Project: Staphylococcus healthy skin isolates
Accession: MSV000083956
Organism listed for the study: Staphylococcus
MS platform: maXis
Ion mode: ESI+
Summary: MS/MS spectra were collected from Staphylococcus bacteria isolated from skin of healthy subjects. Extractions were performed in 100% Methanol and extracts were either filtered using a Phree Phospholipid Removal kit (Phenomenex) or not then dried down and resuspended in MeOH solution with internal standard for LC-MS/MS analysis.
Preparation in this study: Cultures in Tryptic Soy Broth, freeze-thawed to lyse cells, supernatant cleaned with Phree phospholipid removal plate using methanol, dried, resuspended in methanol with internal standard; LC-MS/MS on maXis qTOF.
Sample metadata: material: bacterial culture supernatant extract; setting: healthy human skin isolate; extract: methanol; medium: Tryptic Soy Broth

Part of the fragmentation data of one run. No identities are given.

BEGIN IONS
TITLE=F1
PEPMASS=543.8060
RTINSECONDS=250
116.072 72
117.065 21
146.101 22
159.076 20
169.139 27
187.149 19
199.107 22
207.111 100
213.154 19
215.137 30
226.121 19
227.104 30
229.157 87
265.136 19
309.207 25
336.187 38
385.177 20
428.192 20
475.789 23
498.979 28
541.323 26
542.230 20
END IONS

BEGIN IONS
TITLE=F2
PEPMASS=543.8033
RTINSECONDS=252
116.071 100
183.154 4
211.142 4
220.069 3
229.157 36
230.157 12
233.138 15
234.136 4
245.124 4
255.116 4
261.135 19
262.131 4
310.150 3
326.210 4
337.165 3
358.189 4
360.201 4
376.181 3
386.178 5
473.277 4
506.175 5
533.236 4
END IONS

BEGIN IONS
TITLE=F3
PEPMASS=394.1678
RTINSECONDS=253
86.102 14
107.045 11
168.079 16
182.101 11
185.086 16
214.152 16
217.125 13
241.162 12
256.124 12
258.116 11
284.149 11
288.141 17
292.136 16
304.137 49
305.125 17
319.129 15
334.142 33
359.117 19
365.214 11
376.173 14
376.206 12
394.171 100
END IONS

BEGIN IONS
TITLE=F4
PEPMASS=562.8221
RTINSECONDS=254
116.073 68
171.150 24
193.085 21
199.116 31
199.142 62
201.104 24
215.106 22
221.100 23
226.125 28
226.163 22
227.104 32
229.119 24
229.154 82
230.116 23
245.116 50
297.122 21
342.190 23
344.178 100
447.241 22
472.247 24
472.292 21
528.279 21
END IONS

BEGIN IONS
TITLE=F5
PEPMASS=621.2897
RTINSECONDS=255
229.158 93
230.115 85
236.122 39
244.132 57
245.132 40
245.938 77
263.129 49
266.164 44
267.157 34
267.941 71
292.923 37
317.189 41
331.953 72
359.155 100
360.193 47
413.991 38
455.986 45
506.234 92
507.213 34
540.011 33
619.347 49
621.296 44
END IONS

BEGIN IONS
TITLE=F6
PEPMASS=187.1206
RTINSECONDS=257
121.066 12
124.080 13
170.124 10
187.118 100
END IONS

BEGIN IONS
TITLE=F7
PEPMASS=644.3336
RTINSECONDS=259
116.067 6
227.102 5
229.153 100
230.147 9
231.161 6
241.112 7
244.123 6
255.111 26
257.134 8
257.150 10
283.107 25
323.154 5
340.186 8
341.182 6
360.189 10
380.159 10
388.195 17
416.181 13
493.229 9
494.254 7
624.336 6
644.333 33
END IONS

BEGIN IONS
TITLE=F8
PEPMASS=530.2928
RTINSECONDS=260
154.089 26
155.081 20
166.073 13
167.055 13
186.054 15
200.070 52
227.072 13
229.155 100
239.137 13
244.136 16
257.139 13
267.126 18
271.142 18
299.134 19
300.145 15
305.276 13
366.197 21
371.264 15
394.203 17
399.205 15
528.201 15
530.295 45
END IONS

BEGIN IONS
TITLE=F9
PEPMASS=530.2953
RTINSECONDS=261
127.080 8
172.076 7
175.048 8
199.122 8
200.070 36
216.144 7
229.079 8
229.155 100
230.153 8
231.125 11
231.150 7
232.203 8
237.109 8
259.182 9
264.140 8
271.144 17
273.128 7
284.134 20
299.139 37
300.142 29
320.220 7
530.294 22
END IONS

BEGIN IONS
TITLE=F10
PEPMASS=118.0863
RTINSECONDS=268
117.189 11
118.089 100
118.209 3
118.248 6
END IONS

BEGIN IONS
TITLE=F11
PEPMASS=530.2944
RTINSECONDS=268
116.085 20
136.069 21
155.058 21
185.072 22
197.093 28
217.126 30
229.154 100
230.156 24
231.122 20
242.101 20
248.141 29
255.116 43
295.187 19
297.181 21
302.153 38
320.114 31
328.205 20
338.182 22
364.231 19
376.221 19
526.801 23
528.252 22
END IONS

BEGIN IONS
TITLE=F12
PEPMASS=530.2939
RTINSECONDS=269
110.069 17
135.079 13
155.083 16
166.138 14
183.114 13
189.082 13
215.142 16
228.143 14
229.152 100
230.165 13
238.123 24
238.154 14
245.115 21
274.143 16
275.120 15
308.085 14
314.854 16
371.203 13
377.203 25
417.202 14
467.249 20
530.297 96
END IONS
